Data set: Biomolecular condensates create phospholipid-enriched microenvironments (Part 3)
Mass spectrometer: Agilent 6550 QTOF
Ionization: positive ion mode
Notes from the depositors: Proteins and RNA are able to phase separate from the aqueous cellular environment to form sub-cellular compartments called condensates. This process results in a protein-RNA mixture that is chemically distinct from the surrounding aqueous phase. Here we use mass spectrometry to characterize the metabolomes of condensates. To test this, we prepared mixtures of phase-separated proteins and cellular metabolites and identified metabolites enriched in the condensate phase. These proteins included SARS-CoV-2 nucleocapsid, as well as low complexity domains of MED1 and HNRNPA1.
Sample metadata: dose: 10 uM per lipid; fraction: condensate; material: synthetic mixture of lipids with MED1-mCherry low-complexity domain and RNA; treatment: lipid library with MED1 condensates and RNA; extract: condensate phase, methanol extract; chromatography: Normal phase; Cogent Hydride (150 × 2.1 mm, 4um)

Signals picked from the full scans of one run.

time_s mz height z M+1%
1622 257.176 6.1e4 - -
1622 165.056 4.8e4 - -
1622 238.226 4.4e4 - -
1622 203.141 2.5e4 - -
1622 210.194 2.3e4 - -
1622 171.139 2.0e4 - -
1622 259.198 1.8e4 - -
1622 261.243 1.7e4 - -
1622 280.164 1.6e4 - -
1622 267.232 1.1e4 - -
1622 281.250 1.0e4 - -
1622 303.269 9.4e3 - -
1625 214.091 2.1e4 - -
1626 199.170 1.9e4 - -
1626 239.199 1.5e4 - -
1626 109.065 1.3e4 - -
1626 177.128 1.3e4 - -
1626 327.080 8.9e3 - -
1630 275.257 1.1e4 - -
1632 197.082 2.2e4 - -
1632 207.175 1.8e4 - -
1632 253.216 1.4e4 - -
1632 211.133 1.3e4 - -
1632 353.236 9.3e3 - -
1633 313.194 2.8e4 - -
1633 193.123 1.7e4 - -
1633 181.123 1.5e4 - -
1633 266.184 1.4e4 - -
1633 181.160 1.3e4 - -
1633 211.206 1.1e4 - -
1633 281.211 1.0e4 - -
1633 253.247 9.2e3 - -
1634 171.103 1.8e4 - -
1635 291.267 2.5e4 - -
1635 267.195 2.1e4 - -
1635 187.073 2.0e4 - -
1635 109.102 1.6e4 - -
1635 261.222 1.3e4 - -
1635 99.045 1.2e4 - -
1635 210.157 1.0e4 - -
1636 163.076 2.3e4 - -
1636 282.245 1.6e4 - -
1636 211.170 1.2e4 - -
1636 121.064 1.0e4 - -
1636 247.170 9.7e3 - -
1637 285.171 2.9e4 - -
1637 310.126 1.9e4 - -
1637 133.051 1.1e4 - -
1637 207.139 1.0e4 - -
1639 204.115 3.5e4 - -
1639 190.108 1.0e4 - -
1639 122.097 9.5e3 - -
1640 253.178 1.4e4 - -
1640 313.147 1.0e4 - -
1640 269.209 1.0e4 - -
1641 256.192 1.4e4 - -
1641 143.107 9.9e3 - -
1642 315.139 2.7e4 - -
1642 179.107 1.5e4 - -
1642 353.235 9.5e3 - -
1642 274.204 8.6e3 - -
1643 239.128 2.4e4 - -
1643 183.102 2.4e4 - -
1644 255.233 2.2e4 - -
1644 236.098 1.7e4 - -
1644 227.129 1.4e4 - -
1644 275.257 1.1e4 - -
1644 137.097 1.0e4 - -
1644 223.097 9.9e3 - -
1644 327.079 8.8e3 - -
1644 270.143 8.5e3 - -
1646 138.092 2.7e4 - -
1646 201.113 1.4e4 - -
1646 173.089 1.3e4 - -
1648 159.103 9.0e3 - -
1649 267.125 4.2e4 - -
1649 269.175 3.9e4 - -
1652 292.115 6.6e4 - -
1652 254.148 1.3e4 - -
1652 179.144 1.2e4 - -
1652 177.057 1.1e4 - -
1653 229.173 1.0e4 - -
1654 295.105 4.8e4 - -
1654 258.177 1.5e4 - -
1654 275.237 1.3e4 - -
1654 232.156 1.1e4 - -
1654 281.211 9.6e3 - -
1656 215.129 3.9e4 - -
1656 191.107 2.3e4 - -
1656 167.107 1.3e4 - -
1658 127.076 1.9e4 - -
1658 223.126 1.6e4 - -
1658 137.097 1.0e4 - -
1658 328.213 3.2e4 - -
1658 211.099 1.8e4 - -
1658 179.072 1.7e4 - -
1658 251.129 1.2e4 - -
1658 143.107 1.1e4 - -
1658 233.116 1.1e4 - -
1658 121.064 1.0e4 - -
1659 189.089 2.6e4 - -
1659 190.108 9.9e3 - -
1659 215.164 9.4e3 - -
1659 386.255 8.9e3 - -
1660 229.180 1.1e4 - -
1660 253.247 9.2e3 - -
1661 281.249 9.7e3 - -
1662 95.086 2.0e4 - -
1662 267.232 9.8e3 - -
1662 365.167 9.5e3 - -
1663 449.290 1.1e4 - -
1663 247.169 9.6e3 - -
1663 270.144 9.0e3 - -
1664 316.084 3.4e4 - -
1664 279.230 1.2e4 - -
1665 149.061 4.5e4 - -
1665 306.131 2.3e4 - -
1665 213.113 1.9e4 - -
1665 133.051 1.0e4 - -
1665 199.097 9.7e3 - -
1665 313.148 9.6e3 - -
1666 220.143 2.6e4 - -
1666 132.067 2.0e4 - -
1668 323.135 3.5e4 - -
1668 177.089 3.5e4 - -
1668 224.130 3.3e4 - -
1668 261.110 3.2e4 - -
1668 270.176 1.2e4 - -
1670 209.147 5.3e4 - -
1670 255.117 4.9e4 - -
1670 165.049 4.6e4 - -
1670 115.033 4.5e4 - -
1670 149.054 4.1e4 - -
1670 265.247 3.3e4 - -
1670 220.136 2.3e4 - -
1670 322.232 2.3e4 - -
1670 213.142 2.3e4 - -
1670 241.210 2.2e4 - -
1670 183.095 2.0e4 - -
1670 197.075 2.0e4 - -
1670 333.161 1.9e4 - -
1670 46.060 1.8e4 - -
1670 199.163 1.7e4 - -
1670 270.200 1.7e4 - -
1670 269.241 1.6e4 - -
1670 175.105 1.5e4 - -
1670 349.136 1.4e4 - -
1670 275.159 1.2e4 - -
1670 177.121 1.1e4 - -
1670 339.221 9.9e3 - -
1670 233.109 9.3e3 - -
1671 257.169 5.7e4 - -
1671 160.055 4.6e4 - -
1671 141.085 3.5e4 - -
1671 163.033 3.3e4 - -
1671 328.206 2.9e4 - -
1671 181.044 2.2e4 - -
1671 205.080 2.2e4 - -
1671 299.156 2.1e4 - -
1671 95.080 2.0e4 - -
1671 255.226 1.9e4 - -
1671 127.069 1.9e4 - -
1671 187.066 1.9e4 - -
1671 214.085 1.7e4 - -
1671 123.038 1.6e4 - -
1671 261.235 1.6e4 - -
1671 247.199 1.4e4 - -
1671 247.088 1.3e4 - -
1671 253.209 1.3e4 - -
1671 256.185 1.2e4 - -
1671 242.170 1.2e4 - -
1671 99.039 1.2e4 - -
1671 240.160 1.2e4 - -
1671 181.153 1.2e4 - -
1671 314.090 1.1e4 - -
1671 245.183 1.1e4 - -
1671 281.169 1.1e4 - -
1671 233.148 9.8e3 - -
1672 165.085 4.8e4 - -
1672 215.122 4.0e4 - -
1672 249.215 3.6e4 - -
1672 306.124 2.4e4 - -
1672 303.194 1.8e4 - -
1672 155.101 1.7e4 - -
1672 207.168 1.7e4 - -
1672 363.152 1.6e4 - -
1672 195.168 1.5e4 - -
1672 279.263 1.5e4 - -
1672 287.230 1.4e4 - -
1672 239.192 1.4e4 - -
1672 227.123 1.3e4 - -
1672 358.217 1.3e4 - -
1672 251.122 1.1e4 - -
1672 173.082 1.1e4 - -
1672 111.075 1.0e4 - -
1672 228.226 1.0e4 - -
1672 268.222 1.0e4 - -
1676 279.230 1.1e4 - -
1676 346.074 1.0e4 - -
1677 349.143 1.5e4 - -
1678 219.105 1.8e4 - -
1678 363.159 1.4e4 - -
1678 240.167 1.4e4 - -
1678 228.233 1.1e4 - -
1678 111.081 1.1e4 - -
1678 233.155 9.3e3 - -
1679 359.086 1.1e4 - -
1679 281.211 9.4e3 - -
1680 313.148 1.0e4 - -
1681 122.097 1.0e4 - -
1682 197.119 1.0e4 - -
1682 281.249 9.8e3 - -
1685 239.199 1.4e4 - -
1685 233.116 1.1e4 - -
1685 267.232 1.0e4 - -
1685 159.103 9.7e3 - -
1685 190.108 9.4e3 - -
1685 241.145 9.2e3 - -
1686 163.112 1.2e4 - -
1686 102.092 1.2e4 - -
1686 275.257 1.1e4 - -
1686 268.229 1.0e4 - -
1687 239.128 2.4e4 - -
1692 99.045 1.1e4 - -
1693 259.198 1.7e4 - -
1693 275.166 1.2e4 - -
1693 281.211 1.0e4 - -
1694 283.266 1.2e4 - -
1694 133.051 9.7e3 - -
1695 233.154 9.4e3 - -
1698 223.127 1.4e4 - -
1698 314.097 1.2e4 - -
1698 211.170 1.1e4 - -
1698 121.065 1.0e4 - -
1699 266.184 1.3e4 - -
1699 264.244 1.1e4 - -
1699 270.144 1.0e4 - -
1700 177.058 9.1e3 - -
1701 190.108 9.4e3 - -
1702 281.249 1.0e4 - -
1702 449.291 1.0e4 - -
1703 291.231 1.4e4 - -
1713 223.124 1.6e4 - -
1713 275.166 1.2e4 - -
1713 241.146 9.5e3 - -
1714 283.264 1.1e4 - -
1714 211.206 1.1e4 - -
1715 339.224 9.5e3 - -
1716 229.088 1.2e4 - -
1717 219.104 1.8e4 - -
1717 261.185 9.5e3 - -
1718 163.112 1.1e4 - -
1718 111.081 1.1e4 - -
1718 121.064 1.0e4 - -
1718 177.057 1.0e4 - -
1718 133.051 9.6e3 - -
1718 386.255 9.3e3 - -
1719 449.290 1.0e4 - -
1721 229.174 1.1e4 - -
1724 345.064 4.9e4 - -
1724 165.049 4.5e4 - -
1724 224.123 2.9e4 - -
1724 282.273 2.2e4 - -
1724 341.192 2.0e4 - -
1724 303.194 1.9e4 - -
1724 199.163 1.8e4 - -
1724 193.116 1.4e4 - -
1724 233.184 1.2e4 - -
1724 314.091 1.1e4 - -
1725 266.184 1.2e4 - -
1726 253.138 6.4e4 1 17
1726 238.138 5.0e4 - -
1726 346.005 3.8e4 - -
1726 249.179 3.6e4 - -
1726 227.153 2.5e4 - -
1726 205.153 2.3e4 - -
1726 205.080 2.1e4 - -
1726 283.197 2.0e4 - -
1726 191.100 2.0e4 - -
1726 219.097 1.8e4 - -
1726 127.070 1.7e4 - -
1726 270.200 1.4e4 - -
1726 275.231 1.3e4 - -
1726 247.220 1.2e4 - -
1726 211.126 1.2e4 - -
1726 273.215 1.2e4 - -
1726 109.059 1.1e4 - -
1726 232.149 1.1e4 - -
1727 279.154 6.8e4 - -
1727 249.103 6.6e4 - -
1727 263.231 4.3e4 - -
1727 149.054 4.1e4 - -
1727 279.186 3.9e4 - -
1727 267.118 3.8e4 - -
1727 269.169 3.8e4 - -
1727 249.215 3.7e4 - -
1727 219.168 3.1e4 - -
1727 261.103 3.0e4 - -
1727 285.164 2.7e4 - -
1727 351.222 2.7e4 - -
1727 313.188 2.5e4 - -
1727 181.044 2.2e4 - -
1727 331.094 2.2e4 - -
1727 163.069 2.0e4 - -
1727 132.060 1.9e4 - -
1727 171.133 1.9e4 - -
1727 213.179 1.9e4 - -
1727 236.091 1.8e4 - -
1727 259.191 1.8e4 - -
1727 171.096 1.7e4 - -
1727 46.060 1.6e4 - -
1727 207.168 1.6e4 - -
1727 242.169 1.3e4 - -
1727 185.148 1.3e4 - -
1727 340.209 1.3e4 - -
1727 239.192 1.2e4 - -
1727 247.200 1.2e4 - -
1727 102.086 1.2e4 - -
1727 177.122 1.2e4 - -
1727 233.109 1.2e4 - -
1727 143.075 1.2e4 - -
1727 181.153 1.1e4 - -
1727 275.250 1.0e4 - -
1727 279.224 9.9e3 - -
1729 292.109 7.0e4 - -
1729 160.055 5.2e4 - -
1729 255.118 5.2e4 - -
1729 291.190 5.1e4 1 23
1729 141.085 3.6e4 - -
1729 163.033 3.4e4 - -
1729 107.044 3.1e4 - -
1729 296.211 3.1e4 - -
1729 265.247 3.0e4 - -
1729 203.134 2.5e4 - -
1729 137.054 2.5e4 - -
1729 291.261 2.4e4 - -
1729 227.195 2.3e4 - -
1729 183.096 2.1e4 - -
1729 95.080 2.0e4 - -
1729 333.162 1.6e4 - -
1729 289.244 1.6e4 - -
1729 240.161 1.4e4 - -
1729 253.210 1.3e4 - -
1729 245.183 1.2e4 - -
1729 211.163 1.1e4 - -
1729 167.101 1.1e4 - -
1729 275.159 1.1e4 - -
1729 143.101 1.1e4 - -
1729 268.222 1.1e4 - -
1729 217.115 1.0e4 - -
1730 323.129 3.4e4 - -
1730 138.086 2.5e4 - -
1730 255.226 2.0e4 - -
1730 269.242 1.7e4 - -
1730 258.171 1.3e4 - -
1730 358.218 1.3e4 - -
1730 179.101 1.3e4 - -
1730 201.082 1.3e4 - -
1730 265.208 1.2e4 - -
1730 201.106 1.2e4 - -
1730 121.045 1.1e4 - -
1730 163.105 1.1e4 - -
1730 331.121 1.1e4 - -
1732 215.122 3.7e4 - -
1732 177.082 3.6e4 - -
1732 195.096 3.4e4 - -
1732 204.109 2.9e4 - -
1732 342.221 2.1e4 - -
1732 153.085 1.8e4 - -
1732 214.084 1.6e4 - -
1732 279.263 1.4e4 - -
1732 198.151 1.3e4 - -
1732 195.168 1.3e4 - -
1732 123.075 1.2e4 - -
1733 269.133 5.0e4 - -
1733 174.071 4.0e4 - -
1733 189.082 2.7e4 - -
1733 187.090 2.0e4 - -
1733 267.188 1.9e4 - -
1733 211.092 1.7e4 - -
1733 195.132 1.6e4 - -
1733 175.105 1.5e4 - -
1733 283.258 1.2e4 - -
